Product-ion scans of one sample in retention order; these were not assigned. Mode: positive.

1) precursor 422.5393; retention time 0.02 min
(149.0124, 100.0)
(167.0230, 61.2)
(131.0013, 55.9)
(413.9740, 17.5)
(393.9747, 14.4)
(112.9904, 12.4)
(223.0498, 12.0)

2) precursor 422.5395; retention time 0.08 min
(131.0000, 100.0)
(149.0123, 94.8)
(167.0215, 94.6)
(112.9906, 22.8)
(393.9692, 19.5)

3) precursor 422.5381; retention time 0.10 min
(149.0113, 100.0)
(131.0002, 84.1)
(167.0215, 52.9)
(150.0163, 15.6)
(98.9760, 14.3)
(331.9576, 11.1)

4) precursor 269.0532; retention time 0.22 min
(220.9810, 100.0)
(192.9857, 58.9)
(164.9912, 44.5)
(190.9885, 32.5)
(149.0117, 28.4)
(167.0229, 17.7)
(191.9887, 16.6)
(221.9812, 16.2)
(202.9711, 15.9)
(131.0020, 15.3)
(162.9930, 14.6)
(146.9808, 12.5)
(193.9866, 10.4)
(163.9935, 10.0)

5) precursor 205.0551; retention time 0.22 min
(174.9847, 100.0)
(156.9742, 59.7)
(119.0185, 35.5)
(138.9621, 30.8)
(131.0181, 27.4)
(84.9602, 22.2)
(98.9750, 17.1)
(158.9744, 14.9)
(161.0301, 14.8)
(137.9962, 12.4)
(175.9859, 11.8)
(125.0191, 11.4)
(173.0283, 10.8)
(138.0271, 9.6)

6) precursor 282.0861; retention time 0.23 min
(173.0289, 100.0)
(161.0299, 72.7)
(223.0648, 69.5)
(194.0701, 57.8)
(203.0404, 52.0)
(241.0758, 47.8)
(127.0378, 47.1)
(193.0618, 40.8)
(185.0283, 39.0)
(143.0176, 36.3)
(184.0567, 34.3)
(148.0483, 31.8)
(155.0180, 30.5)
(131.0198, 30.2)

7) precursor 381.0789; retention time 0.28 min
(203.0519, 100.0)
(201.0516, 95.3)
(202.0587, 68.9)
(200.0440, 57.0)
(156.0363, 27.2)
(381.0788, 23.4)
(192.0462, 22.5)
(191.0389, 19.5)
(155.0281, 16.3)
(171.0414, 15.0)
(205.0668, 14.5)
(165.0410, 13.2)
(239.0443, 12.4)
(162.0360, 9.3)

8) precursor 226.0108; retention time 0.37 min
(142.0859, 100.0)
(70.0664, 17.2)
(114.0540, 8.1)
(96.0822, 6.7)
(114.0903, 5.4)
(84.0820, 5.4)
(170.0790, 4.1)
(142.0523, 2.9)
(116.0705, 2.6)
(134.0609, 2.5)
(98.0614, 2.3)
(124.0739, 2.1)

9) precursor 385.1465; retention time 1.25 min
(203.0518, 100.0)
(385.1466, 67.4)
(205.0668, 47.6)
(130.9994, 4.5)
(204.0555, 3.9)

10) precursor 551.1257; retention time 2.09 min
(163.0387, 100.0)
(429.0708, 13.8)
(164.0422, 12.3)
(411.0621, 8.4)
(273.0281, 7.0)
(145.0286, 5.5)
(135.0437, 5.2)
(249.0289, 3.6)
(405.0725, 3.4)
(393.0495, 3.4)
(231.0179, 3.1)
(447.0826, 3.0)
(374.0780, 2.5)
(412.0652, 2.4)

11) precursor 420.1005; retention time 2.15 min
(163.0384, 100.0)
(273.0282, 13.3)
(135.0438, 12.0)
(164.0420, 11.8)
(411.0585, 11.1)
(145.0294, 9.5)
(255.0166, 6.3)
(249.0278, 6.0)
(267.0382, 5.2)
(117.0334, 4.5)
(231.0153, 4.5)
(250.0508, 3.8)
(393.0485, 3.3)
(143.0022, 3.1)

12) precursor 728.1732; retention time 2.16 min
(377.0846, 100.0)
(163.0388, 77.3)
(378.0882, 12.4)
(374.0768, 9.8)
(355.1013, 8.2)
(164.0419, 8.1)
(585.1125, 6.5)
(375.1254, 6.3)
(429.0710, 3.3)
(551.1225, 3.3)
(411.0585, 2.9)
(567.1011, 2.4)
(215.0506, 2.2)

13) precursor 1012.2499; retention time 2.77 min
(1012.2532, 100.0)
(297.0543, 59.8)
(626.1102, 50.9)
(1010.2360, 43.5)
(691.1443, 36.1)
(745.1567, 29.9)
(820.1843, 28.9)
(515.0763, 22.2)
(588.1135, 21.4)
(746.1612, 19.1)
(353.0103, 18.5)
(717.1577, 18.0)
(194.0276, 17.5)
(644.1214, 16.7)

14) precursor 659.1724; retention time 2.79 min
(318.0755, 100.0)
(319.0789, 20.6)
(381.1062, 17.8)
(158.0594, 13.3)
(467.1089, 13.2)
(449.0995, 11.5)
(346.0728, 7.6)
(259.0704, 7.3)
(292.0605, 6.7)
(403.0921, 5.8)
(294.0767, 5.6)
(305.0756, 5.6)
(335.1036, 5.5)
(261.0864, 4.0)

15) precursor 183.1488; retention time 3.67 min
(72.0815, 100.0)
(93.0210, 27.5)
(149.0109, 16.2)
(112.0275, 11.6)
(131.0007, 8.2)
(84.0138, 7.7)
(121.0326, 5.2)
(167.0227, 4.8)
(73.0852, 4.2)
(146.9971, 3.6)
(99.0194, 3.4)
(85.0292, 3.3)
(56.9612, 3.0)

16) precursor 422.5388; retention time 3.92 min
(149.0115, 100.0)
(131.0018, 91.7)
(167.0230, 65.3)
(223.0515, 29.4)
(98.9747, 27.1)
(221.0362, 21.4)

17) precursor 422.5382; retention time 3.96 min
(156.0764, 100.0)
(220.0601, 73.5)
(149.0107, 45.1)
(167.0209, 41.7)
(131.0014, 37.9)
(204.0655, 35.3)
(268.0304, 27.8)
(108.0449, 24.8)
(243.0892, 18.5)
(311.0836, 17.5)
(244.0918, 15.3)
(155.0691, 14.0)
(242.0806, 13.0)
(98.9747, 10.5)

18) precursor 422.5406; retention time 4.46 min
(149.0117, 100.0)
(131.0017, 82.5)
(167.0205, 45.1)
(223.0506, 44.2)
(241.0599, 36.1)
(156.0779, 16.5)
(177.0082, 16.5)
(373.9552, 16.2)

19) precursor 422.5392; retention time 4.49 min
(149.0113, 100.0)
(131.0011, 75.4)
(167.0205, 48.3)
(223.0491, 20.6)
(98.9758, 16.0)
(202.1075, 14.9)
(189.0047, 14.6)
(415.9611, 14.4)
(241.0572, 13.4)
(259.0145, 13.4)

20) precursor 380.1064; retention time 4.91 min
(200.0439, 100.0)
(203.0521, 95.2)
(201.0500, 35.7)
(156.0361, 25.0)
(191.0380, 24.7)
(155.0287, 17.4)
(209.0497, 14.9)
(192.0457, 13.7)
(171.0414, 13.3)
(170.0325, 11.8)
(161.0269, 8.7)
(182.0350, 8.3)
(189.0070, 7.7)
(219.0180, 7.5)

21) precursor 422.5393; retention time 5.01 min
(149.0119, 100.0)
(167.0224, 93.1)
(131.0020, 85.2)
(223.0498, 55.3)
(133.0644, 35.7)
(277.0635, 27.8)
(351.9583, 26.5)

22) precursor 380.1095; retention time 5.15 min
(200.0442, 100.0)
(203.0516, 67.1)
(201.0524, 44.6)
(191.0389, 44.3)
(155.0292, 22.6)
(170.0329, 16.3)
(164.0344, 13.7)
(209.0502, 12.8)
(156.0363, 12.2)
(146.0239, 10.4)
(192.0444, 9.4)
(202.0605, 8.8)
(161.0302, 7.4)
(182.0329, 6.8)

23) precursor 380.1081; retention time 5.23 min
(200.0443, 100.0)
(203.0520, 57.3)
(201.0513, 35.3)
(191.0384, 26.6)
(155.0289, 21.2)
(164.0326, 14.2)
(170.0337, 12.3)
(165.0445, 10.2)
(209.0518, 10.1)
(192.0457, 9.4)
(182.0331, 9.2)
(202.0614, 9.0)
(239.0434, 8.7)
(189.0085, 8.5)

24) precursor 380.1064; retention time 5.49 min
(200.0437, 100.0)
(203.0523, 66.5)
(191.0390, 46.5)
(201.0516, 39.1)
(155.0271, 23.7)
(164.0340, 13.6)
(209.0512, 12.5)
(189.0069, 11.4)
(192.0458, 10.3)
(161.0293, 8.4)
(170.0339, 8.4)
(239.0433, 8.0)
(156.0362, 7.3)
(138.0355, 7.0)

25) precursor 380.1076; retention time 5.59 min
(200.0434, 100.0)
(203.0511, 65.4)
(201.0517, 60.3)
(191.0399, 42.8)
(155.0295, 18.3)
(192.0455, 16.0)
(156.0360, 14.4)
(202.0576, 13.9)
(182.0354, 13.3)
(164.0325, 11.1)
(161.0299, 9.3)
(146.0213, 9.1)
(209.0479, 8.2)
(189.0103, 7.3)

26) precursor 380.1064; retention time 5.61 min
(200.0444, 100.0)
(203.0512, 66.7)
(201.0504, 40.2)
(191.0405, 30.2)
(155.0294, 20.2)
(156.0354, 13.7)
(161.0289, 12.3)
(170.0343, 11.0)
(209.0490, 8.9)
(192.0468, 8.9)
(182.0321, 8.8)
(202.0550, 8.2)
(164.0322, 7.9)
(177.0058, 6.7)

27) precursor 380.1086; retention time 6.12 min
(200.0439, 100.0)
(203.0522, 71.7)
(201.0505, 49.7)
(191.0376, 35.0)
(155.0286, 23.2)
(192.0458, 16.6)
(164.0332, 15.4)
(156.0363, 13.7)
(170.0325, 13.6)
(202.0598, 8.8)
(209.0484, 8.5)
(201.0081, 7.8)
(237.0297, 7.8)
(165.0420, 7.6)

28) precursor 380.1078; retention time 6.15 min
(200.0444, 100.0)
(203.0517, 61.2)
(201.0514, 41.8)
(191.0380, 33.7)
(155.0267, 19.7)
(170.0338, 17.1)
(192.0464, 16.6)
(156.0366, 15.6)
(164.0349, 14.1)
(161.0309, 12.1)
(209.0473, 9.7)
(146.0235, 8.7)
(202.0547, 8.5)
(182.0332, 8.2)

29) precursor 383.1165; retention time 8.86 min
(203.0529, 100.0)
(205.0689, 20.7)
(381.3259, 4.9)

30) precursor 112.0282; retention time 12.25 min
(97.0109, 100.0)
(57.9381, 70.5)
(93.0216, 60.2)
(98.0101, 51.4)
(101.9498, 43.2)
(90.9470, 39.8)
(72.9386, 38.8)
(88.0059, 35.2)
(56.9678, 33.2)
(99.9480, 32.4)
(59.9270, 31.9)
(103.9432, 24.4)
(107.0130, 24.2)
(74.9387, 22.1)

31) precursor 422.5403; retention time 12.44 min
(131.0021, 100.0)
(149.0115, 79.4)
(167.0232, 63.4)
(393.9707, 14.8)
(253.8814, 11.4)
(289.9334, 11.4)
(119.0001, 10.5)
(415.9674, 9.0)
(248.9780, 8.9)

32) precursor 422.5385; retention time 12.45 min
(149.0121, 100.0)
(131.0006, 66.2)
(167.0219, 54.8)
(247.9045, 15.9)
(98.9759, 13.9)
(112.9895, 11.9)
(311.9500, 11.4)
(116.9887, 10.2)
(331.9544, 9.7)
(197.8892, 9.3)
(289.9111, 9.2)
(164.9825, 9.1)
(233.9678, 9.0)

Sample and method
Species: Malus domestica
Acquired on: maXis
Sample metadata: strain: Fuji; extract: ethanol-water (9:1); material: apple cider; method: maXis Impact HD, C18, positive
